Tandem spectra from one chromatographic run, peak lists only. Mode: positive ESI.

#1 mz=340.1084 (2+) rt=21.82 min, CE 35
{"mzs": [127.025,144.903,162.905,192.006,208.964,212.989,235.952,294.068,295.991,316.965,365.049,424.473,425.114,471.166],
 "intensities": [4,10,25,5,11,15,100,3,11,42,3,4,31,79]}

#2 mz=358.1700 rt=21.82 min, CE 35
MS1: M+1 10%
{"mzs": [151.005,177.981,178.961,196.070,197.203,208.906,225.948,258.812,260.297,269.011,294.121,294.962,295.965,313.252,329.135,339.058,341.140,341.877],
 "intensities": [6,9,5,5,7,9,4,24,4,5,12,100,52,5,6,3,49,14]}

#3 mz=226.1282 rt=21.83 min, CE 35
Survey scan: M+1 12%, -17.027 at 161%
{"mzs": [162.951,208.197,208.937],
 "intensities": [12,16,100]}

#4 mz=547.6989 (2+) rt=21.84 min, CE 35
{"mzs": [271.072,297.332,298.642,309.198,316.724,339.184,365.433,392.408,394.521,395.184,415.027,440.768,457.176,464.013,501.559,512.232,515.645,518.476],
 "intensities": [16,19,18,45,13,100,15,29,17,20,49,15,23,15,85,23,31,15]}

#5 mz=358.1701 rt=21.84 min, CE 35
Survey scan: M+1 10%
{"mzs": [151.020,162.990,164.025,178.012,196.018,258.717,259.856,269.120,282.823,285.275,294.095,294.871,296.041,297.018,313.078,323.185,329.103,341.798],
 "intensities": [8,4,6,8,5,35,21,6,6,6,15,100,60,7,7,4,7,49]}

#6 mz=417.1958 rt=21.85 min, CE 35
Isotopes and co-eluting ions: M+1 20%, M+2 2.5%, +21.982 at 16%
{"mzs": [134.037,152.045,170.156,210.065,256.195,271.095,286.266,314.206,332.261,338.299,349.655,356.300,372.135,374.256,375.275,394.899,399.978,400.804],
 "intensities": [5,26,14,10,6,14,72,8,46,11,6,62,14,100,5,14,84,10]}

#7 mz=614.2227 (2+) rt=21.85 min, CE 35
{"mzs": [197.107,245.135,271.280,288.517,351.147,355.019,356.069,369.215,395.049,451.456,459.209,483.236,484.183,485.243,550.144,569.457,595.419,596.223],
 "intensities": [11,36,17,9,22,100,27,54,12,25,14,11,93,35,11,20,40,16]}

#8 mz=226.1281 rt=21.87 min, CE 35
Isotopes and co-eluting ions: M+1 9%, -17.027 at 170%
{"mzs": [162.935,209.012],
 "intensities": [12,100]}

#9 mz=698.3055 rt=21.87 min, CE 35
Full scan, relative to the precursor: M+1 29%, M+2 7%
{"mzs": [417.387,490.211,491.125,580.499,630.659,664.570,679.390,685.016],
 "intensities": [15,27,12,48,11,22,15,100]}

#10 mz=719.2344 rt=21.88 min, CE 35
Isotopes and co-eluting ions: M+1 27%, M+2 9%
{"mzs": [350.384,447.457,552.540,586.316,599.877,614.042,632.143,692.205,702.370],
 "intensities": [26,80,100,34,37,63,76,72,64]}

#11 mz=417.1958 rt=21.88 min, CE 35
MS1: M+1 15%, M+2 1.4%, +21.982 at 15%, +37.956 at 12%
{"mzs": [134.031,135.847,151.919,166.196,168.995,170.197,245.009,271.185,286.186,314.188,332.221,338.198,356.252,361.077,371.728,374.180,399.474,400.316],
 "intensities": [7,5,15,9,5,23,6,7,23,6,20,12,29,8,7,100,15,80]}

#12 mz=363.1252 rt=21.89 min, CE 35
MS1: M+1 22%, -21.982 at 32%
{"mzs": [150.138,162.888,215.166,219.164,229.157,231.028,245.257,273.135,275.044,315.242,317.058,321.177,327.118,332.959,344.200,345.181,346.204,349.785],
 "intensities": [13,9,8,15,12,100,19,22,63,12,35,9,15,24,14,38,10,10]}

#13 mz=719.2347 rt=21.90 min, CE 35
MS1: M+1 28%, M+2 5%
{"mzs": [247.252,405.410,453.685,500.816,506.849,510.341,512.189,554.124,653.988,701.642],
 "intensities": [60,51,72,86,100,40,51,37,30,28]}

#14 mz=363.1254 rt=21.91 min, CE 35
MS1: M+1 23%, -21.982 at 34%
{"mzs": [149.836,215.043,219.097,229.178,231.168,245.155,258.019,259.068,273.169,275.192,281.263,315.207,316.294,317.134,318.699,333.217,335.192,345.058],
 "intensities": [25,15,14,15,100,22,61,14,59,63,28,47,19,50,17,20,19,88]}

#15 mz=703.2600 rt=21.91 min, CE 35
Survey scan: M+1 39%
{"mzs": [210.985,301.254,362.304,363.266,379.387,395.088,398.148,500.359,512.328,536.599,537.277,590.846,599.985,605.020,611.073,653.412,664.786,685.384],
 "intensities": [14,17,15,100,27,14,8,16,9,23,8,12,12,9,38,12,14,70]}

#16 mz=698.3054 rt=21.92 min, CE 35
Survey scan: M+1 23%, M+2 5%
{"mzs": [277.197,439.688,445.050,453.453,491.280,566.029,583.105,595.390,605.340,635.089,653.184,663.426],
 "intensities": [41,22,71,84,33,79,46,69,58,100,81,97]}

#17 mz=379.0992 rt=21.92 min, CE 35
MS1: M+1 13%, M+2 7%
{"mzs": [179.027,232.119,245.209,247.139,259.080,277.042,278.178,288.949,303.073,304.086,305.164,321.813,334.300,336.070,344.254,348.999,361.209,362.155],
 "intensities": [79,21,23,44,38,48,31,46,23,23,100,20,85,97,35,26,64,72]}

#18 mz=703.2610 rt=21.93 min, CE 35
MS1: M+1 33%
{"mzs": [363.159,365.114,372.018,379.207,494.940,513.197,532.791,535.872,537.227,568.094,573.405,583.332,656.648,666.892,685.482],
 "intensities": [14,18,16,9,18,46,73,10,31,12,86,26,100,27,22]}

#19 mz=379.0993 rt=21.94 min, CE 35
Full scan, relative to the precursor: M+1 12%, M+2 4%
{"mzs": [162.183,230.891,233.213,246.984,259.248,278.093,301.340,305.266,316.270,317.113,324.024,330.854,334.048,335.207,336.174,345.076,361.047,362.196],
 "intensities": [21,17,15,22,15,23,16,51,17,23,46,27,48,23,100,14,60,33]}

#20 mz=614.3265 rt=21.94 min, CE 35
{"mzs": [245.273,351.174,355.103,356.378,368.781,369.402,410.267,438.259,444.715,482.109,485.147,509.876,557.088,568.301,569.345,578.134,596.021,596.664],
 "intensities": [60,38,34,23,28,55,37,29,39,78,100,27,25,57,21,21,89,21]}

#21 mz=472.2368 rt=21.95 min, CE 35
{"mzs": [264.056,276.897,278.084,302.071,323.149,324.130,344.962,362.039,367.152,368.085,368.938,379.250,380.156,395.100,408.137,425.255,426.186,454.039],
 "intensities": [15,5,5,4,8,8,6,4,6,80,9,7,14,22,4,38,100,4]}

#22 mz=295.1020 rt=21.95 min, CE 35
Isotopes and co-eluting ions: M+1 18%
{"mzs": [96.966,114.919,132.983,144.972,190.155,205.062,214.052,228.197,229.104,240.968,249.149,250.238,258.160,259.093,271.109,271.907,276.302,277.018],
 "intensities": [15,41,14,25,34,64,34,100,11,21,22,19,14,50,78,45,17,54]}

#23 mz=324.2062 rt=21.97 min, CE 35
{"mzs": [212.120,220.066,268.162],
 "intensities": [3,6,100]}

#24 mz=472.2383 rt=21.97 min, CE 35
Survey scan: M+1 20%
{"mzs": [264.022,276.219,278.093,279.102,294.874,302.062,322.993,324.139,340.059,362.086,368.071,380.083,394.983,424.435,425.367,426.141],
 "intensities": [15,4,4,3,8,12,5,7,5,3,100,12,25,5,11,78]}

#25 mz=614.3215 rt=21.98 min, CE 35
{"mzs": [245.278,290.123,326.090,351.201,355.128,356.264,369.161,370.220,377.689,406.147,444.163,464.069,465.274,481.183,484.301,485.251,519.954,596.383],
 "intensities": [30,30,26,39,41,100,35,54,35,46,67,27,37,22,24,81,36,60]}

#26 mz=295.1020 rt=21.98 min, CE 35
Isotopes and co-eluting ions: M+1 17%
{"mzs": [96.925,114.912,132.922,144.918,169.163,174.889,184.163,190.041,205.123,214.094,228.228,231.254,241.056,249.121,259.087,271.230,272.211,277.015],
 "intensities": [18,36,26,34,6,11,7,23,50,22,100,6,26,19,37,57,13,49]}

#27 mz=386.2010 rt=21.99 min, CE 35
{"mzs": [115.017,207.025,241.034,245.046,254.249,259.089,277.019,282.118,283.890,294.859,296.238,305.174,310.248,319.926,337.235,339.407,363.263,368.202],
 "intensities": [13,35,36,26,28,34,32,59,13,64,15,22,14,41,26,27,13,100]}

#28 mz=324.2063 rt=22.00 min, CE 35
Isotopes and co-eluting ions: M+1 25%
{"mzs": [220.057,268.165],
 "intensities": [4,100]}

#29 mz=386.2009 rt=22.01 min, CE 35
{"mzs": [114.984,145.085,179.138,188.914,224.146,253.983,258.953,294.125,295.117,319.797,326.676,332.986,340.118,351.228,365.882,368.241,369.342,374.334],
 "intensities": [18,25,17,21,21,14,55,19,100,24,31,18,79,27,44,85,45,25]}

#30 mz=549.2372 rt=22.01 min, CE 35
{"mzs": [308.304,323.227,325.179,340.411,341.252,378.891,387.089,395.179,399.211,401.122,404.029,404.891,415.456,448.790,487.591,530.819,539.624,540.273],
 "intensities": [20,29,22,39,26,100,14,64,15,16,20,7,8,50,12,42,36,20]}

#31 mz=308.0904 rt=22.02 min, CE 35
{"mzs": [129.986,143.955,162.053,179.014,197.952,205.970,233.051,243.934,261.870,275.779,290.129],
 "intensities": [8,3,27,100,6,10,16,9,11,4,10]}

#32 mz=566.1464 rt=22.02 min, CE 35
{"mzs": [312.817,349.391,358.128,378.901,389.297,395.152,395.782,418.826,432.101,434.156,436.945,440.240,441.984,454.105,519.396,522.066,530.238,548.062],
 "intensities": [19,14,48,41,23,32,18,16,22,100,22,63,17,20,18,26,18,28]}

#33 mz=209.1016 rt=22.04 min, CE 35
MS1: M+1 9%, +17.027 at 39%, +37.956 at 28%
{"mzs": [162.844,180.928,191.014],
 "intensities": [100,4,11]}

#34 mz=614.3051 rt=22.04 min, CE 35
{"mzs": [223.090,323.875,325.254,351.234,355.229,356.363,369.076,446.965,452.080,464.427,482.165,483.893,485.062,509.707,547.509,568.117,591.107,595.872],
 "intensities": [29,25,46,59,100,69,52,44,65,28,45,25,81,50,27,68,86,31]}

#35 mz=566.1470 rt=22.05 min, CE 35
{"mzs": [225.806,300.979,375.309,376.075,379.197,396.281,401.799,403.851,414.239,419.250,425.400,431.057,455.970,466.174,469.149,475.390,484.755,522.218],
 "intensities": [29,12,19,37,85,31,12,20,24,24,23,11,15,13,17,21,51,100]}

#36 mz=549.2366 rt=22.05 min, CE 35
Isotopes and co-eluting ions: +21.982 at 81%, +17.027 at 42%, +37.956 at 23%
{"mzs": [313.023,326.746,339.175,361.910,369.325,399.100,415.031,420.281,429.199,461.303,483.139,505.524,531.473],
 "intensities": [29,37,15,26,42,26,44,20,25,30,100,58,25]}

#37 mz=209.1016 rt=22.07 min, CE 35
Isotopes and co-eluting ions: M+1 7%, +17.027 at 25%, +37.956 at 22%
{"mzs": [144.958,162.949,167.964,181.069,191.034],
 "intensities": [7,100,5,3,16]}

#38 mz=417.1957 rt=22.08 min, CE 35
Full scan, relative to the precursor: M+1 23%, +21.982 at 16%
{"mzs": [169.124,189.203,203.258,205.006,255.201,264.916,302.096,313.081,316.174,335.405,339.920,343.072,350.971,371.238,390.387,397.272,399.154,400.435],
 "intensities": [37,7,6,12,8,5,12,27,9,7,9,6,13,8,6,24,100,6]}

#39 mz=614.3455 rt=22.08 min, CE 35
{"mzs": [223.128,245.111,261.144,325.280,354.930,356.248,366.222,382.279,405.915,444.109,459.514,464.279,481.846,482.447,485.378,568.017,569.217,596.192],
 "intensities": [19,34,12,27,33,71,27,13,39,19,13,34,42,54,100,20,20,28]}

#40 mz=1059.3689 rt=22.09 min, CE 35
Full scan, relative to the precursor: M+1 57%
{"mzs": [717.352],
 "intensities": [100]}

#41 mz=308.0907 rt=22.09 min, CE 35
{"mzs": [129.955,162.034,178.998,197.919,205.922,233.062,243.957,261.810,290.201,298.708],
 "intensities": [7,28,100,5,9,18,6,9,9,6]}

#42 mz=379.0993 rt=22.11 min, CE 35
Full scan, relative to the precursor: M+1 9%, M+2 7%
{"mzs": [181.045,211.041,247.022,249.138,274.302,275.978,277.209,286.170,288.870,289.972,299.104,306.087,312.991,316.919,329.212,333.019,343.126,361.263],
 "intensities": [46,14,100,10,10,25,41,9,12,14,15,23,18,26,12,36,18,51]}

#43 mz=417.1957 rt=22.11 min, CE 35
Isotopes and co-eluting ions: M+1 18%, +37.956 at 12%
{"mzs": [169.097,208.933,259.036,266.938,284.305,297.072,309.903,357.094,364.315,371.234,374.318,379.244,381.050,387.126,397.030,398.704,399.339,400.197],
 "intensities": [72,27,19,15,30,31,22,48,18,93,26,16,20,22,17,17,100,25]}

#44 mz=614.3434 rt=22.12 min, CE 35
{"mzs": [245.311,326.087,351.398,353.224,355.213,356.245,369.086,406.241,434.289,438.189,464.225,480.210,484.029,485.333,491.578,519.751,567.887,596.021],
 "intensities": [25,29,30,21,62,31,40,28,16,22,16,22,41,100,19,29,20,27]}

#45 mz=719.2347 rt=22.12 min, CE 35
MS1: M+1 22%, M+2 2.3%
{"mzs": [290.935,320.978,380.786,394.894,457.297,462.552,587.187,661.407,675.064],
 "intensities": [46,47,72,39,16,48,70,100,54]}

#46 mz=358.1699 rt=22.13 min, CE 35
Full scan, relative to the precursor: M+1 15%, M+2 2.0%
{"mzs": [162.901,198.123,258.932,259.793,260.806,271.154,271.911,289.012,294.224,295.871,297.000,306.907,314.141,324.255,324.918,337.356,341.842,342.866],
 "intensities": [8,8,9,12,11,17,9,11,76,50,45,10,13,32,68,11,57,100]}

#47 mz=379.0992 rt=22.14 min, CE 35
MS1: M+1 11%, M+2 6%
{"mzs": [199.231,207.010,220.853,245.072,247.001,265.283,276.947,291.072,302.058,313.056,314.865,317.203,319.012,333.141,349.019,360.072,360.725,369.254],
 "intensities": [17,32,26,39,34,26,52,23,26,26,17,100,53,37,18,55,18,50]}

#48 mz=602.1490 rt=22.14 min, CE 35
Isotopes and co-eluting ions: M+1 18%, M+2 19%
{"mzs": [364.117,394.033,468.116,470.145,498.079],
 "intensities": [47,100,5,5,3]}

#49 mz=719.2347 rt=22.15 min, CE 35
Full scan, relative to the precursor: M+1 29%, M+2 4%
{"mzs": [397.203,512.960,677.176,685.600,699.964],
 "intensities": [51,100,43,70,100]}

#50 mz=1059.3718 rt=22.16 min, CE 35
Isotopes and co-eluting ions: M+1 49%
{"mzs": [610.820,790.487,928.162],
 "intensities": [74,27,100]}

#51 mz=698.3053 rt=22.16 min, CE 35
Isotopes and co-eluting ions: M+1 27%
{"mzs": [332.393,360.188,509.893,511.349,530.244,552.181,567.826,591.764,641.314,655.662,679.825],
 "intensities": [4,30,5,9,100,8,4,3,4,3,8]}

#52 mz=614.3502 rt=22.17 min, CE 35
{"mzs": [213.978,297.030,332.067,351.209,355.110,356.019,369.097,375.161,404.076,444.249,482.102,484.922,485.530,510.326,550.287,568.091,595.132,596.399],
 "intensities": [15,10,14,17,60,29,10,11,36,30,48,100,17,40,12,32,10,38]}

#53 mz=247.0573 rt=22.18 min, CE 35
{"mzs": [120.897,126.984,148.049,161.086,168.944,172.934,174.905,185.043,186.947,190.181,190.952,200.975,216.909,218.985,228.928,229.815,231.967,237.239],
 "intensities": [6,3,4,3,6,5,7,6,18,4,5,27,6,16,100,6,30,4]}

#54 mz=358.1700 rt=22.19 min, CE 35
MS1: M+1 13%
{"mzs": [127.015,179.965,256.298,260.740,271.063,271.975,288.785,294.285,295.977,296.999,314.063,316.105,323.727,324.804,337.200,340.885,341.983,342.979],
 "intensities": [8,8,7,16,10,10,20,65,36,53,13,19,10,100,13,12,66,81]}

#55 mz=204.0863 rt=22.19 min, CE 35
{"mzs": [83.906,96.006,97.052,114.094,125.970,126.951,133.967,137.948,143.966,145.063,150.083,155.973,158.066,162.048,162.957,168.007,180.962,185.979],
 "intensities": [8,8,15,18,79,9,14,7,36,6,5,34,31,54,87,39,23,100]}

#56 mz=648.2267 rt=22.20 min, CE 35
{"mzs": [333.942,420.514,426.047,439.008,440.101,498.035,514.830,519.257,544.750,549.926,561.747,600.208],
 "intensities": [41,21,24,54,33,42,32,8,47,26,100,30]}

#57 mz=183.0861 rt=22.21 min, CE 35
{"mzs": [68.946,99.022,111.052,128.944,141.873,147.048,164.946],
 "intensities": [4,3,4,11,43,57,100]}

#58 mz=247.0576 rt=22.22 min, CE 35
{"mzs": [98.970,121.156,156.092,157.120,159.205,172.918,175.064,186.967,201.026,202.938,204.043,205.008,211.168,217.124,218.951,228.075,229.068,232.145],
 "intensities": [5,6,6,6,4,15,16,15,44,11,4,5,13,6,23,9,100,58]}

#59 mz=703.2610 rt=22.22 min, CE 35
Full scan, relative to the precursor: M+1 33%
{"mzs": [362.144,363.380,364.101,365.225,472.427,588.649,607.544,629.030,658.325,660.018,686.942],
 "intensities": [100,25,9,28,42,44,54,14,18,27,42]}

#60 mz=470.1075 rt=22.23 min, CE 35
{"mzs": [219.034,251.128,276.071,336.042,360.052,378.128,424.095],
 "intensities": [3,3,8,4,4,14,100]}

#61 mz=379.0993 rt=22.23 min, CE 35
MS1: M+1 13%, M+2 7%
{"mzs": [162.021,179.034,186.995,201.008,202.181,232.922,247.085,280.859,293.138,298.960,305.040,317.231,324.070,334.086,335.028,345.125,362.160,363.148],
 "intensities": [6,13,7,10,6,43,13,14,9,8,6,9,12,12,48,22,7,100]}

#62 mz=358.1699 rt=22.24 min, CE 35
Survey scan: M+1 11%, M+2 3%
{"mzs": [114.886,208.779,258.126,258.897,293.757,294.908,340.103,340.866],
 "intensities": [6,12,8,25,5,100,13,39]}

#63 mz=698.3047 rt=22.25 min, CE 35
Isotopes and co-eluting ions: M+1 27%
{"mzs": [337.105,486.572,509.236,539.727,593.065,600.609,623.987],
 "intensities": [42,100,67,37,31,95,13]}

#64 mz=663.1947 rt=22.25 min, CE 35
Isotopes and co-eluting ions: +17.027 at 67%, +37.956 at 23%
{"mzs": [244.096,261.035,380.117,395.147,405.833,425.035,437.030,449.819,455.289,477.040,493.155,494.002,531.154,550.947,607.453,617.446,627.338,645.354],
 "intensities": [11,26,25,9,13,16,22,17,100,48,15,20,10,21,8,10,10,58]}

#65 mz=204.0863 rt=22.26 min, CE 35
{"mzs": [96.005,96.949,108.046,113.924,125.963,127.102,134.036,143.985,144.845,156.039,158.108,162.068,163.015,168.041,176.068,180.939,186.018,187.040],
 "intensities": [5,10,6,17,50,6,7,25,7,43,37,27,75,28,7,18,100,8]}

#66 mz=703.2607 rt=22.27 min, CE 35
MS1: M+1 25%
{"mzs": [364.188,399.071,451.045,452.226,478.654,484.677,509.311,521.206,523.938,533.564,586.424,656.064,686.649],
 "intensities": [83,9,31,30,13,25,11,38,14,100,21,45,7]}

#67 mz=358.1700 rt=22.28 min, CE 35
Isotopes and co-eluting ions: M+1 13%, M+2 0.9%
{"mzs": [114.901,208.877,258.246,258.993,294.863,339.813,340.752],
 "intensities": [4,13,8,26,100,5,44]}

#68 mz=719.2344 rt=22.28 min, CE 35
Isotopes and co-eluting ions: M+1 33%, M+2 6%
{"mzs": [365.163,379.285,403.223,425.302,490.330,527.343,555.227,560.745,658.928,700.961],
 "intensities": [8,32,42,8,29,100,17,14,12,9]}

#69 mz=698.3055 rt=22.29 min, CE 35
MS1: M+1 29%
{"mzs": [492.095,509.257,564.027,611.614],
 "intensities": [21,100,25,58]}

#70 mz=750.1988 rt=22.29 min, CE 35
{"mzs": [366.100,484.073,541.901,586.659,701.539,706.151,732.449],
 "intensities": [87,78,36,83,100,62,46]}

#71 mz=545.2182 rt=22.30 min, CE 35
{"mzs": [277.120,337.094,365.119,375.313,383.223,395.022,397.101,409.335,411.086,413.261,482.303,499.372,509.053,521.264,527.212],
 "intensities": [6,9,9,35,5,14,100,4,16,10,6,13,5,5,16]}

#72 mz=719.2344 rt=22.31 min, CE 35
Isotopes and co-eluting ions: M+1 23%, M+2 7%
{"mzs": [229.105,357.023,455.710,586.963,613.427,655.166,656.218,692.401,700.971],
 "intensities": [69,22,26,64,28,30,69,92,100]}

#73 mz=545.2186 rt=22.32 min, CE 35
{"mzs": [262.906,277.078,303.068,307.144,321.165,322.871,337.186,363.065,365.088,367.143,375.341,382.995,397.032,411.329,413.055,455.381,497.133,499.131],
 "intensities": [7,6,15,8,8,5,11,7,18,11,62,9,100,27,17,7,8,11]}

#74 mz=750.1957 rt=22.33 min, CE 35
{"mzs": [355.180,505.760,541.299,556.156,573.302,655.826,688.199,731.530],
 "intensities": [15,63,100,19,30,71,24,20]}

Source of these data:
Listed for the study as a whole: Petroselinum crispum, blank sample
Acquired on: LTQ-FT (Thermo Fisher Scientific)
This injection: organism: Petroselinum crispum; tissue: shoot; cultivar: Paramount; treatment: cultivation shelf grown
Project: LC-MS analysis of parsley
Repository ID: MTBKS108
